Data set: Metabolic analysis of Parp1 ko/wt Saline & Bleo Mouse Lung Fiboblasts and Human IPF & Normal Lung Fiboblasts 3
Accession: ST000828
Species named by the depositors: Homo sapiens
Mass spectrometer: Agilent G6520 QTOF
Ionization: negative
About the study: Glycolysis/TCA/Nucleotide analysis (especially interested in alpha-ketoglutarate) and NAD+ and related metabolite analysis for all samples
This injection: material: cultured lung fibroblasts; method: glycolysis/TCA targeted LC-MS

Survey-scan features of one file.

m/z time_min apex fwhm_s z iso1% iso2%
136.932 31.13 9.1e2 54 - - -
897.017 31.15 8.4e2 57 - - -
325.017 31.15 8.1e2 34 - - -
115.076 31.17 1.5e3 173 - - -
253.215 31.20 1.1e3 11 - - -
274.052 31.20 1.1e3 33 - - -
235.176 31.22 1.1e3 6 - - -
92.928 31.22 9.2e2 48 - - -
298.999 31.22 7.3e2 7 - - -
305.020 31.25 9.4e2 19 - - -
152.934 31.25 8.2e2 33 - - -
263.052 31.27 1.4e3 119 - - -
177.041 31.27 1.0e3 27 - - -
151.053 31.27 8.3e2 6 - - -
174.992 31.27 7.4e2 15 - - -
121.034 31.30 9.2e2 11 - - -
715.971 31.30 8.2e2 22 - - -
603.957 31.33 7.9e2 55 - - -
250.039 31.35 8.9e2 68 - - -
339.029 31.35 8.3e2 16 - - -
225.080 31.38 7.5e2 17 - - -
211.065 31.40 8.0e2 9 - - -
121.029 31.48 9.0e2 9 - - -
725.507 31.52 7.4e2 32 - - -
223.021 31.52 7.3e2 18 - - -
299.001 31.58 8.8e2 22 - - -
357.930 31.60 7.9e2 57 - - -
152.934 31.62 7.8e2 72 - - -
208.071 31.70 1.4e3 83 - - -
293.176 31.70 7.4e2 23 - - -
121.032 31.72 9.5e2 15 - - -
685.606 31.72 8.2e2 61 - - -
999.011 31.73 7.5e2 19 - - -
723.496 31.80 8.8e2 9 - - -
235.179 31.83 1.3e3 56 - - -
151.054 31.83 1.1e3 20 - - -
223.020 31.83 9.4e2 7 - - -
176.044 31.85 2.0e3 69 - - -
728.995 31.85 1.7e3 24 - - -
935.965 31.85 1.7e3 4 - - -
693.971 31.85 1.3e3 33 - - -
897.015 31.85 9.6e2 6 - - -
796.025 31.85 9.3e2 35 - - -
136.933 31.85 8.9e2 50 - - -
828.985 31.85 8.7e2 13 - - -
978.975 31.85 8.7e2 36 - - -
347.011 31.85 8.1e2 55 - - -
723.490 31.88 1.1e3 97 2 44 -
685.600 31.88 7.9e2 8 - - -
417.072 31.90 8.5e2 30 - - -
121.034 31.92 1.2e3 10 - - -
299.003 31.92 7.5e2 22 - - -
177.041 31.93 9.0e2 19 - - -
796.020 31.95 8.8e2 52 - - -
788.541 31.95 7.3e2 32 - - -
171.138 31.98 1.4e3 10 - - -
154.946 32.00 2.2e3 147 - - -
274.051 32.00 1.5e3 110 - - -
271.084 32.02 8.2e2 49 - - -
173.005 32.03 7.7e2 7 - - -
171.101 32.07 1.1e3 48 - - -
150.935 32.07 1.1e3 11 - - -
715.972 32.07 9.9e2 39 - - -
156.989 32.07 7.3e2 11 - - -
724.489 32.12 1.2e3 64 2 46 -
305.022 32.17 8.4e2 40 - - -
113.020 32.17 7.8e2 32 - - -
1008.000 32.18 1.2e3 69 - - -
199.169 32.20 8.3e2 58 - - -
132.898 32.22 7.9e2 12 - - -
258.917 32.22 7.8e2 9 - - -
269.246 32.23 8.8e2 36 - - -
177.042 32.25 8.1e2 6 - - -
176.988 32.28 1.1e3 38 - - -
780.032 32.28 8.4e2 15 - - -
253.216 32.30 1.4e3 78 - - -
305.018 32.30 8.5e2 37 - - -
347.008 32.33 7.4e2 14 - - -
725.508 32.37 7.3e2 31 - - -
1007.992 32.40 1.2e3 17 - - -
299.002 32.40 1.0e3 31 - - -
116.971 32.42 1.5e3 79 - - -
293.176 32.43 7.9e2 55 - - -
423.088 32.43 7.3e2 17 - - -
235.178 32.45 1.0e3 18 - - -
325.015 32.47 8.1e2 8 - - -
269.246 32.50 7.4e2 19 - - -
757.982 32.52 8.0e2 50 - - -
1008.002 32.55 1.3e3 102 - - -
171.136 32.60 1.9e3 51 - - -
136.931 32.63 7.9e2 26 - - -
235.181 32.67 9.9e2 7 - - -
176.991 32.68 9.5e2 9 - - -
183.005 32.68 8.2e2 42 - - -
417.072 32.70 1.1e3 51 - - -
209.067 32.72 9.4e2 7 - - -
150.934 32.72 8.0e2 8 - - -
199.169 32.72 7.9e2 28 - - -
593.976 32.73 7.4e2 74 - - -
227.200 32.75 1.8e3 101 - - -
263.052 32.77 1.6e3 72 - - -
884.003 32.77 9.9e2 19 - - -
983.997 32.78 2.2e3 209 - - -
1034.990 32.78 1.2e3 341 - - -
171.138 32.88 1.9e3 18 - - -
796.015 32.88 8.6e2 16 - - -
258.920 32.88 7.7e2 24 - - -
347.004 32.92 9.7e2 5 - - -
223.018 32.92 8.6e2 9 - - -
269.249 32.92 7.4e2 7 - - -
235.179 33.00 1.0e3 23 - - -
299.002 33.02 9.2e2 28 - - -
174.993 33.02 7.9e2 4 - - -
209.069 33.03 1.0e3 22 - - -
357.931 33.03 7.5e2 25 - - -
232.924 33.05 9.7e2 50 - - -
151.053 33.07 7.9e2 8 - - -
1005.970 33.08 1.8e3 184 - - -
121.030 33.10 9.6e2 30 - - -
225.079 33.15 8.9e2 18 - - -
210.935 33.18 1.3e3 9 - - -
284.267 33.23 1.5e3 243 - - -
305.015 33.25 1.0e3 6 - - -
345.088 33.28 9.0e2 32 - - -
269.244 33.30 1.0e3 14 - - -
177.038 33.30 8.5e2 30 - - -
176.988 33.33 9.6e2 19 - - -
978.978 33.35 1.0e3 31 - - -
999.015 33.35 9.1e2 91 - - -
271.083 33.35 8.5e2 22 - - -
357.930 33.38 8.1e2 30 - - -
250.039 33.40 8.1e2 60 - - -
693.975 33.43 7.8e2 10 - - -
262.059 33.43 7.6e2 16 - - -
171.137 33.45 2.0e3 50 - - -
897.020 33.45 9.6e2 29 - - -
305.023 33.45 9.1e2 11 - - -
305.246 33.45 7.7e2 9 - - -
183.003 33.47 8.4e2 24 - - -
258.919 33.50 7.6e2 32 - - -
193.053 33.52 2.2e3 223 - - -
121.034 33.52 1.2e3 43 - - -
235.179 33.52 1.1e3 28 - - -
269.249 33.52 7.4e2 15 - - -
210.930 33.58 1.0e3 80 - - -
116.930 33.60 8.6e2 6 - - -
435.086 33.60 7.4e2 6 - - -
723.483 33.62 7.9e2 10 - - -
305.022 33.62 7.6e2 7 - - -
345.087 33.63 8.0e2 28 - - -
788.542 33.67 7.8e2 105 - - -
299.003 33.70 8.8e2 5 - - -
723.493 33.70 7.8e2 14 - - -
171.101 33.72 1.2e3 89 - - -
217.002 33.75 3.2e3 213 - - -
284.267 33.77 1.5e3 73 - - -
176.988 33.77 1.1e3 27 - - -
417.069 33.77 9.3e2 13 - - -
994.027 33.77 7.3e2 15 - - -
227.201 33.80 1.6e3 47 - - -
253.217 33.80 1.4e3 21 - - -
935.963 33.80 1.1e3 10 - - -
1046.007 33.80 1.1e3 37 - - -
151.053 33.80 1.1e3 19 - - -
305.247 33.80 9.2e2 8 - - -
347.010 33.80 8.1e2 12 - - -
345.007 33.80 7.8e2 8 - - -
387.018 33.80 7.6e2 7 - - -
357.932 33.80 7.5e2 12 - - -
481.963 33.80 7.4e2 23 - - -
1177.240 33.80 7.3e2 7 - - -
208.071 33.82 1.5e3 125 - - -
174.990 33.82 9.2e2 15 - - -
152.932 33.83 7.7e2 45 - - -
281.246 33.85 1.1e3 8 - - -
250.037 33.90 7.3e2 18 - - -
281.248 33.92 1.5e3 61 - - -
235.179 33.92 1.3e3 40 - - -
884.005 33.93 8.8e2 42 - - -
177.036 33.95 9.4e2 14 - - -
293.177 34.02 7.8e2 12 - - -
941.002 34.05 1.6e3 79 1 22 -
603.958 34.05 1.1e3 63 - - -
150.933 34.05 1.0e3 11 - - -
305.017 34.05 9.6e2 48 - - -
345.092 34.05 7.8e2 11 - - -
757.979 34.10 7.6e2 65 - - -
723.492 34.13 8.4e2 41 - - -
128.034 34.15 1.3e3 109 - - -
227.199 34.15 1.2e3 10 - - -
176.989 34.15 8.1e2 8 - - -
152.931 34.18 7.5e2 15 - - -
171.137 34.20 1.6e3 17 - - -
152.936 34.20 8.1e2 40 - - -
263.052 34.22 1.5e3 96 - - -
171.101 34.22 8.9e2 15 - - -
325.010 34.22 7.3e2 15 - - -
174.991 34.30 1.1e3 22 - - -
305.022 34.30 7.5e2 6 - - -
121.032 34.32 1.3e3 30 - - -
